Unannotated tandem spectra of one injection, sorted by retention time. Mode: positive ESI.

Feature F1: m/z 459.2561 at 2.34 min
70.068 (133), 112.079 (88), 166.085 (106), 169.129 (469), 170.131 (88), 183.112 (88), 197.129 (250), 205.105 (94), 211.139 (88), 215.134 (144), 225.118 (103), 226.116 (421), 227.108 (147), 229.151 (227), 240.102 (106), 242.147 (221), 243.135 (100), 244.133 (88), 245.127 (121), 247.050 (112), 257.099 (136), 260.154 (144), 261.131 (106), 263.139 (999), 264.136 (286), 314.234 (106), 315.127 (133), 340.180 (100), 345.175 (103), 349.701 (94), 357.200 (183), 359.218 (94), 360.190 (739), 361.189 (274), 370.112 (91), 456.274 (100)

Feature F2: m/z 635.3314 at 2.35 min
70.061 (39), 71.073 (41), 138.084 (50), 147.074 (41), 167.080 (43), 176.072 (42), 187.056 (50), 196.059 (109), 197.126 (49), 203.086 (42), 211.144 (39), 217.119 (318), 230.124 (37), 236.093 (49), 244.131 (69), 245.127 (117), 251.104 (43), 259.077 (61), 267.108 (39), 269.112 (37), 277.083 (68), 296.156 (100), 299.110 (41), 314.172 (999), 315.176 (85), 322.182 (113), 329.199 (41), 333.119 (58), 341.177 (96), 346.134 (39), 350.142 (38), 360.189 (98), 427.265 (69), 553.317 (38), 571.319 (46), 583.265 (56)

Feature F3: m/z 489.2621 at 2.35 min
70.061 (82), 84.051 (103), 98.059 (100), 116.076 (212), 120.084 (212), 136.075 (504), 167.096 (94), 167.119 (85), 183.151 (722), 195.116 (91), 197.117 (124), 199.145 (100), 201.122 (121), 211.145 (793), 212.150 (144), 217.130 (339), 230.109 (100), 233.127 (999), 244.130 (197), 245.124 (327), 246.129 (130), 261.130 (457), 262.109 (85), 263.136 (533), 264.065 (97), 264.137 (144), 272.132 (112), 279.135 (380), 280.148 (136), 315.150 (88), 331.087 (100), 341.191 (206), 345.234 (85), 358.143 (103), 376.179 (159), 378.200 (106)

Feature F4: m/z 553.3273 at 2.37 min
70.067 (125), 86.096 (48), 151.048 (39), 167.079 (66), 168.079 (46), 183.149 (118), 184.111 (209), 195.080 (46), 197.126 (48), 211.146 (230), 212.102 (383), 213.106 (62), 229.155 (999), 230.141 (47), 239.130 (34), 244.129 (263), 264.127 (33), 266.142 (62), 267.134 (69), 307.180 (58), 308.165 (121), 309.149 (97), 325.187 (318), 326.186 (153), 327.176 (41), 343.192 (133), 344.193 (69), 345.660 (36), 354.181 (41), 364.687 (35), 377.221 (46), 394.252 (36), 422.241 (36), 440.247 (175), 441.262 (75), 553.333 (63)

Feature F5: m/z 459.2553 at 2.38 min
70.029 (60), 70.066 (188), 86.108 (60), 98.056 (57), 115.088 (62), 126.055 (78), 149.072 (48), 154.063 (60), 154.158 (47), 156.087 (57), 161.088 (52), 168.104 (45), 169.132 (365), 170.143 (92), 171.067 (45), 192.120 (53), 195.113 (50), 197.129 (225), 201.119 (50), 209.070 (60), 210.103 (52), 215.160 (58), 229.147 (93), 242.148 (77), 243.148 (58), 244.126 (47), 249.118 (48), 263.139 (694), 264.148 (68), 265.143 (55), 271.050 (53), 328.136 (70), 338.106 (57), 357.205 (90), 360.188 (999), 361.194 (143)

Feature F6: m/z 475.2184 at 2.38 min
59.892 (32), 86.096 (38), 122.055 (38), 123.043 (38), 148.078 (40), 158.108 (40), 159.066 (72), 167.082 (34), 171.077 (110), 183.149 (96), 199.082 (37), 202.061 (33), 204.086 (38), 212.057 (32), 213.136 (37), 219.078 (224), 229.154 (999), 230.152 (79), 231.157 (40), 233.125 (33), 245.130 (37), 261.121 (35), 267.104 (32), 300.092 (33), 303.092 (32), 308.184 (32), 309.159 (31), 311.123 (33), 337.134 (35), 350.131 (33), 356.168 (31), 363.191 (35), 378.178 (61), 393.184 (32), 420.161 (33)

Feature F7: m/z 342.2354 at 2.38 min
70.062 (111), 71.073 (72), 85.088 (88), 110.070 (75), 114.088 (88), 129.105 (62), 134.091 (95), 140.000 (57), 141.149 (83), 153.099 (67), 161.088 (70), 163.084 (57), 172.044 (57), 173.124 (59), 183.145 (52), 184.155 (80), 187.108 (52), 188.103 (77), 193.802 (62), 197.171 (80), 199.136 (54), 207.111 (70), 218.134 (70), 220.134 (77), 220.986 (59), 224.067 (67), 225.074 (57), 226.077 (106), 226.823 (54), 229.153 (999), 230.158 (124), 231.193 (54), 254.062 (75), 309.103 (59), 319.123 (67), 340.066 (57)

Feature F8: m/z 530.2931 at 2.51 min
116.075 (33), 126.052 (33), 127.088 (238), 132.106 (33), 146.084 (35), 155.082 (247), 156.071 (34), 181.097 (35), 184.070 (30), 199.118 (37), 201.129 (47), 211.149 (54), 215.076 (36), 217.128 (39), 229.156 (999), 230.161 (77), 245.123 (129), 246.149 (38), 251.145 (50), 274.150 (44), 284.142 (64), 286.177 (287), 288.177 (37), 302.135 (40), 324.130 (38), 337.232 (64), 364.132 (30), 371.187 (33), 383.228 (110), 411.660 (37)

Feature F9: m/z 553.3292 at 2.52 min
98.059 (79), 119.088 (66), 135.950 (58), 141.104 (62), 159.088 (64), 167.077 (89), 169.130 (62), 183.148 (170), 185.091 (96), 195.080 (64), 200.137 (102), 205.068 (68), 211.142 (266), 212.108 (104), 213.091 (85), 229.152 (948), 230.153 (164), 235.115 (66), 239.179 (57), 245.135 (77), 257.119 (81), 284.155 (60), 297.140 (79), 308.162 (113), 310.171 (64), 320.731 (75), 325.179 (151), 326.204 (999), 327.209 (343), 344.175 (113), 378.101 (60), 401.148 (60), 404.154 (70), 407.274 (57), 440.252 (160), 553.333 (66)

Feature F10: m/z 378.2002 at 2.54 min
70.063 (85), 84.086 (78), 86.096 (69), 103.044 (94), 116.076 (85), 120.083 (124), 139.089 (78), 157.061 (92), 158.084 (83), 161.031 (87), 167.081 (106), 172.111 (71), 180.035 (76), 183.152 (120), 185.087 (71), 185.151 (81), 195.073 (58), 203.058 (92), 204.083 (106), 212.113 (64), 218.143 (55), 223.161 (55), 224.086 (58), 229.153 (999), 230.153 (127), 231.144 (55), 251.134 (55), 257.099 (58), 263.139 (62), 269.039 (69), 269.154 (62), 270.144 (143), 283.059 (67), 312.147 (69), 317.122 (74), 348.165 (58)

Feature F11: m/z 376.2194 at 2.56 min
70.070 (60), 86.102 (35), 87.057 (68), 101.106 (52), 110.077 (37), 113.079 (44), 120.082 (192), 152.052 (60), 157.076 (38), 167.083 (109), 168.062 (35), 169.166 (41), 170.060 (42), 177.080 (48), 181.140 (37), 183.124 (37), 186.063 (37), 195.073 (38), 201.119 (121), 203.131 (42), 211.121 (46), 212.104 (61), 216.124 (40), 217.125 (90), 229.154 (999), 230.158 (97), 251.084 (46), 263.136 (55), 264.137 (52), 288.155 (37), 292.150 (35), 298.136 (48), 309.142 (72), 319.100 (41), 322.124 (35), 342.173 (45)

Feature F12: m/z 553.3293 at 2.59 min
70.065 (157), 155.104 (83), 183.145 (125), 195.120 (72), 199.135 (72), 200.139 (67), 201.132 (67), 209.125 (76), 211.138 (159), 213.093 (111), 229.157 (999), 230.156 (164), 239.129 (65), 244.139 (141), 247.110 (76), 250.095 (69), 263.071 (67), 263.143 (106), 287.214 (69), 289.075 (95), 301.828 (97), 306.136 (81), 308.156 (76), 312.744 (65), 325.198 (69), 326.204 (778), 327.216 (106), 332.154 (74), 334.120 (76), 335.123 (65), 344.180 (118), 346.130 (72), 386.212 (78), 439.199 (92), 442.223 (72), 443.216 (69)

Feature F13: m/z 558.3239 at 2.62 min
98.059 (55), 126.059 (31), 167.122 (52), 170.074 (31), 171.147 (57), 195.113 (65), 196.089 (35), 197.117 (42), 199.149 (85), 211.140 (44), 213.118 (57), 214.132 (32), 229.158 (131), 230.160 (45), 235.105 (38), 245.120 (69), 252.105 (32), 263.140 (893), 264.144 (109), 276.100 (37), 304.132 (33), 326.205 (61), 327.219 (112), 328.210 (30), 341.136 (31), 349.130 (32), 360.191 (999), 361.196 (187), 366.088 (33), 377.258 (32), 381.679 (34), 426.193 (30), 437.132 (32), 453.202 (59), 460.327 (33)

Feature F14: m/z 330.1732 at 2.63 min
70.068 (347), 71.073 (132), 99.040 (132), 102.057 (222), 115.088 (151), 118.088 (189), 123.093 (143), 124.085 (121), 134.069 (140), 137.075 (121), 141.105 (317), 152.101 (124), 159.064 (121), 167.097 (132), 169.100 (939), 170.101 (143), 172.111 (121), 183.115 (336), 195.117 (155), 197.103 (121), 200.090 (185), 217.133 (999), 218.139 (219), 220.115 (166), 227.103 (143), 229.119 (128), 239.110 (128), 245.125 (313), 251.074 (143), 270.164 (215), 288.177 (166), 289.173 (124), 298.157 (396), 299.066 (121), 299.158 (320), 316.164 (136)

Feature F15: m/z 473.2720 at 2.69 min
120.085 (141), 127.085 (69), 173.124 (53), 175.126 (51), 183.154 (69), 185.108 (64), 191.088 (53), 195.116 (84), 215.123 (60), 217.134 (245), 218.134 (93), 227.064 (97), 229.152 (999), 230.160 (281), 231.145 (62), 233.097 (69), 233.165 (104), 240.878 (53), 242.086 (80), 244.124 (75), 245.125 (186), 247.041 (119), 263.134 (108), 295.089 (66), 303.070 (55), 310.169 (62), 324.153 (66), 333.656 (71), 344.146 (86), 350.155 (64), 374.146 (55), 376.227 (126), 393.184 (73), 394.272 (64), 397.087 (77), 452.213 (113)

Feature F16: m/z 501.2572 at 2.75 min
70.067 (224), 120.079 (177), 136.075 (436), 155.081 (423), 156.082 (93), 159.088 (92), 167.075 (78), 173.091 (78), 183.148 (337), 184.155 (74), 204.139 (107), 213.093 (271), 217.139 (113), 223.152 (92), 230.112 (999), 231.122 (123), 233.115 (72), 234.129 (113), 239.125 (127), 240.163 (78), 245.132 (214), 246.133 (76), 252.134 (436), 261.123 (378), 268.162 (74), 301.194 (95), 302.146 (80), 337.220 (292), 359.170 (88), 365.213 (212), 387.211 (88), 390.178 (123), 394.183 (78), 399.197 (88), 408.197 (95), 425.009 (78)

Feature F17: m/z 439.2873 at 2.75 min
70.077 (67), 86.099 (151), 116.061 (59), 126.055 (95), 127.056 (70), 134.069 (76), 137.075 (87), 169.130 (64), 181.089 (67), 183.149 (915), 195.111 (112), 197.153 (67), 199.100 (90), 207.102 (70), 211.138 (999), 212.153 (137), 213.113 (59), 225.118 (101), 226.142 (67), 229.156 (610), 230.130 (64), 241.085 (76), 244.163 (70), 260.102 (101), 268.078 (81), 275.211 (73), 281.111 (62), 290.160 (62), 302.172 (64), 324.221 (73), 326.210 (526), 327.203 (210), 333.155 (90), 359.121 (87), 394.195 (90), 403.693 (81)

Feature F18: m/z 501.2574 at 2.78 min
70.068 (170), 81.034 (74), 120.080 (84), 133.060 (74), 155.078 (474), 157.084 (80), 169.072 (80), 183.084 (258), 183.146 (256), 184.075 (238), 204.135 (128), 211.149 (74), 213.087 (338), 217.135 (332), 229.103 (244), 230.113 (999), 231.118 (166), 233.130 (350), 239.125 (112), 240.171 (122), 245.127 (194), 252.134 (158), 261.125 (222), 264.137 (78), 282.138 (118), 293.143 (76), 301.181 (180), 302.156 (78), 336.198 (86), 337.220 (569), 358.161 (76), 365.223 (132), 390.172 (76), 423.172 (78), 476.247 (86), 484.286 (80)

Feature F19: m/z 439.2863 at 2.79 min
116.068 (88), 126.052 (139), 173.124 (88), 174.124 (88), 182.034 (85), 182.111 (68), 183.148 (999), 185.056 (75), 189.040 (78), 191.087 (102), 209.098 (119), 211.142 (476), 212.141 (204), 215.085 (102), 226.152 (82), 229.156 (482), 230.157 (85), 239.149 (82), 240.937 (109), 245.100 (75), 251.092 (78), 263.133 (88), 269.144 (82), 282.106 (136), 289.130 (75), 293.689 (95), 298.042 (78), 303.925 (109), 306.207 (82), 308.196 (116), 310.090 (102), 324.222 (109), 326.203 (748), 327.220 (129), 344.133 (109), 385.186 (75)

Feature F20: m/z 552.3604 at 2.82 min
70.067 (315), 151.087 (118), 155.078 (87), 166.093 (125), 183.143 (441), 197.122 (114), 201.111 (95), 211.141 (296), 212.030 (110), 212.136 (175), 228.121 (106), 229.156 (999), 230.157 (167), 236.084 (103), 239.140 (106), 263.133 (125), 291.139 (152), 306.218 (114), 310.079 (110), 310.218 (144), 324.126 (122), 324.228 (106), 326.202 (551), 331.191 (122), 337.239 (118), 341.949 (125), 342.232 (122), 353.163 (137), 356.180 (99), 358.150 (114), 373.110 (106), 382.177 (91), 432.785 (125), 439.196 (232), 465.704 (106), 484.656 (125)

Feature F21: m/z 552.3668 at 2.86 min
126.059 (68), 167.155 (68), 183.148 (428), 192.146 (63), 195.082 (93), 200.064 (60), 211.143 (390), 212.151 (55), 213.127 (60), 214.114 (75), 227.073 (53), 229.156 (999), 230.160 (100), 231.116 (118), 241.096 (55), 244.134 (55), 248.114 (58), 274.134 (60), 294.006 (53), 298.152 (63), 307.134 (50), 310.146 (85), 324.224 (140), 325.176 (50), 327.171 (63), 332.144 (123), 342.138 (60), 439.192 (88), 439.294 (53), 446.174 (63), 447.171 (65), 452.023 (88), 452.932 (93), 476.245 (55), 492.362 (55), 494.189 (68)

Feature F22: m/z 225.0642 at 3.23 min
152.047 (66), 153.056 (72), 170.057 (41), 171.056 (38), 178.056 (47), 179.059 (999), 180.059 (182), 197.070 (48), 207.057 (302), 208.052 (36), 225.067 (105)

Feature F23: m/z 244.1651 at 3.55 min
130.073 (131), 158.063 (101), 159.066 (999), 160.054 (152), 162.054 (93), 172.074 (198), 173.082 (295), 175.067 (341), 183.075 (80), 184.085 (139), 186.087 (143), 198.085 (88), 201.110 (80), 234.968 (110), 235.047 (88), 242.156 (131)

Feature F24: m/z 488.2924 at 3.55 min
171.125 (412), 175.067 (460), 183.050 (349), 198.111 (586), 199.073 (412), 228.102 (444), 232.124 (333), 244.173 (365), 245.170 (444), 260.168 (809), 283.124 (254), 284.251 (428), 293.219 (301), 306.095 (317), 329.176 (412), 359.109 (539), 370.884 (523), 372.101 (507), 412.280 (381), 413.261 (999), 422.228 (301), 424.247 (349), 470.281 (381), 472.302 (428)

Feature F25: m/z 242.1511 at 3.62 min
146.060 (91), 159.070 (999), 160.075 (95), 172.079 (386), 173.082 (95), 175.062 (95), 176.097 (123), 183.067 (74), 184.074 (319), 185.082 (123), 186.059 (88), 188.068 (81), 198.096 (123), 208.932 (133), 242.153 (154)

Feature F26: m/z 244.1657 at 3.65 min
105.033 (90), 146.056 (120), 147.077 (59), 159.068 (494), 160.067 (129), 161.076 (39), 172.074 (204), 173.082 (102), 174.907 (63), 175.070 (143), 184.080 (343), 185.078 (76), 186.079 (25), 187.052 (61), 197.081 (51), 198.094 (45), 200.101 (82), 203.022 (65), 226.094 (39), 231.057 (37), 242.161 (116), 244.169 (999)

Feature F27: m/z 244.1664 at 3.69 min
81.034 (51), 115.054 (34), 146.058 (43), 147.071 (30), 158.114 (43), 159.070 (412), 160.072 (103), 170.060 (43), 172.077 (332), 173.080 (60), 175.067 (68), 176.071 (54), 181.098 (36), 184.078 (105), 185.087 (64), 186.062 (90), 188.077 (31), 190.137 (27), 198.076 (26), 242.151 (170), 244.170 (999)

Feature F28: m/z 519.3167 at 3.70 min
115.102 (38), 130.062 (44), 160.070 (46), 162.052 (44), 190.040 (58), 198.094 (150), 247.140 (42), 258.146 (394), 259.158 (46), 260.165 (999), 261.167 (192), 262.173 (38), 269.992 (49), 274.197 (37), 289.119 (47), 295.078 (38), 368.018 (35), 373.036 (55), 410.368 (47), 438.159 (35)

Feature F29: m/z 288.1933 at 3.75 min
146.061 (206), 158.060 (166), 159.065 (837), 160.072 (73), 172.074 (247), 173.077 (89), 175.061 (336), 176.902 (138), 185.082 (125), 186.086 (117), 187.091 (109), 189.079 (109), 197.081 (85), 199.095 (97), 212.104 (105), 216.921 (166), 233.145 (97), 239.140 (97), 239.929 (138), 240.136 (97), 270.186 (999), 271.193 (154), 272.185 (105), 283.865 (125), 286.179 (505), 288.197 (283)

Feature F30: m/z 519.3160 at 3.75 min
159.069 (39), 185.082 (36), 198.095 (50), 212.104 (31), 258.149 (293), 259.152 (176), 260.165 (999), 261.164 (315), 274.166 (32), 305.082 (32)

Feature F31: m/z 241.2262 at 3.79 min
82.058 (88), 98.958 (60), 120.043 (49), 130.062 (67), 146.076 (67), 158.060 (64), 159.069 (999), 160.078 (60), 168.082 (95), 169.089 (64), 172.075 (234), 173.082 (271), 179.967 (54), 184.075 (926), 185.082 (365), 186.089 (101), 197.019 (52), 197.081 (62), 198.094 (45), 200.063 (62), 213.071 (75)

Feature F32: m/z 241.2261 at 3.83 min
92.063 (36), 116.047 (45), 130.062 (33), 145.053 (35), 146.061 (40), 158.057 (109), 158.157 (35), 159.067 (999), 160.075 (73), 172.074 (316), 173.086 (67), 174.086 (41), 182.102 (33), 184.076 (301), 185.082 (153), 186.083 (46), 187.099 (39)

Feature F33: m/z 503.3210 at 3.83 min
242.152 (66), 244.172 (999), 245.172 (146), 245.256 (32), 246.179 (36), 260.164 (613), 261.161 (113), 294.137 (33), 444.815 (42)

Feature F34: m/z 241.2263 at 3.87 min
130.062 (110), 143.072 (170), 159.069 (999), 168.084 (135), 172.072 (250), 173.074 (165), 174.132 (95), 184.075 (564), 185.078 (300), 186.088 (125), 215.122 (135)

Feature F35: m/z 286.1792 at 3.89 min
84.080 (81), 116.047 (64), 131.053 (90), 133.045 (51), 146.060 (130), 156.083 (71), 157.924 (61), 158.060 (93), 159.071 (310), 160.076 (220), 161.079 (68), 162.057 (88), 171.062 (66), 172.078 (85), 173.090 (66), 174.053 (115), 175.061 (213), 176.072 (151), 183.070 (205), 184.071 (279), 185.084 (164), 186.048 (107), 188.068 (90), 189.071 (51), 196.089 (56), 198.096 (257), 199.092 (371), 200.070 (51), 212.104 (107), 226.125 (149), 231.105 (85), 236.123 (49), 244.147 (88), 268.174 (154), 284.195 (181), 286.176 (999)

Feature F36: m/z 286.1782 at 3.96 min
92.063 (27), 129.068 (34), 132.047 (27), 144.042 (25), 145.048 (50), 146.059 (52), 148.055 (25), 158.059 (69), 159.068 (83), 161.080 (25), 162.055 (101), 167.081 (25), 168.079 (53), 170.065 (31), 172.072 (143), 173.069 (27), 174.055 (120), 175.061 (91), 176.066 (59), 183.066 (158), 184.077 (377), 185.083 (90), 186.058 (162), 187.066 (27), 188.072 (37), 192.880 (25), 198.090 (353), 199.096 (79), 200.076 (28), 210.093 (26), 212.105 (57), 214.118 (27), 226.120 (47), 240.135 (87), 268.168 (30), 286.176 (999)

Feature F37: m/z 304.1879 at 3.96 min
145.053 (39), 146.061 (95), 147.068 (49), 158.060 (73), 159.063 (184), 160.074 (94), 162.058 (85), 169.055 (46), 170.101 (44), 172.069 (55), 174.058 (44), 175.059 (123), 176.067 (167), 177.067 (61), 178.052 (46), 183.058 (36), 186.057 (145), 187.055 (68), 188.074 (112), 189.066 (68), 196.071 (37), 197.081 (48), 198.092 (46), 201.083 (104), 214.086 (138), 238.115 (36), 240.146 (58), 245.899 (36), 256.163 (118), 257.150 (39), 284.170 (41), 285.201 (43), 286.180 (999), 287.184 (119), 302.182 (92), 304.187 (123)

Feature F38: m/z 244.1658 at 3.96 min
61.896 (80), 82.018 (71), 128.049 (59), 130.062 (61), 159.066 (494), 172.075 (279), 173.074 (102), 174.056 (78), 175.063 (52), 184.075 (71), 185.079 (64), 186.055 (59), 199.064 (59), 244.166 (999)

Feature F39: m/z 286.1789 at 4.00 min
118.068 (35), 130.062 (63), 146.058 (94), 156.076 (45), 157.081 (51), 158.059 (347), 159.066 (457), 160.075 (60), 162.051 (161), 168.071 (60), 171.096 (33), 172.075 (212), 173.081 (137), 174.054 (64), 175.062 (179), 176.073 (60), 183.068 (246), 184.075 (437), 185.078 (121), 186.054 (289), 187.058 (48), 188.072 (112), 198.089 (571), 199.091 (34), 202.088 (87), 212.099 (85), 215.087 (36), 222.895 (38), 226.124 (94), 227.130 (31), 240.136 (153), 254.157 (63), 268.164 (57), 270.180 (40), 284.193 (45), 286.178 (999)

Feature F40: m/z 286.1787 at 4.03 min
120.050 (36), 146.060 (119), 147.063 (36), 155.070 (34), 158.057 (161), 159.067 (479), 160.069 (105), 162.054 (259), 170.050 (36), 171.062 (66), 172.075 (182), 173.080 (63), 174.056 (224), 175.061 (160), 177.064 (37), 183.069 (238), 184.075 (376), 185.077 (91), 188.073 (47), 189.071 (37), 196.074 (42), 198.089 (524), 199.095 (113), 202.088 (34), 212.110 (117), 226.121 (100), 227.121 (37), 240.133 (87), 255.171 (41), 257.314 (48), 268.164 (43), 269.175 (67), 270.195 (63), 273.923 (32), 284.166 (36), 286.182 (999)

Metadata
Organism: Pseudomonas aeruginosa
MS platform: microTOF LC
Preparation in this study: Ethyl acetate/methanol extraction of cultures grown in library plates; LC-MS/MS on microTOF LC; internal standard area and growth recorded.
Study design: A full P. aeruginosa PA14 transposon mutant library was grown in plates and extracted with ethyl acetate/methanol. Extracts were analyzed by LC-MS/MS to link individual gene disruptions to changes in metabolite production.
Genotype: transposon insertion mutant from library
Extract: ethyl acetate/methanol
Strain: PA14
Data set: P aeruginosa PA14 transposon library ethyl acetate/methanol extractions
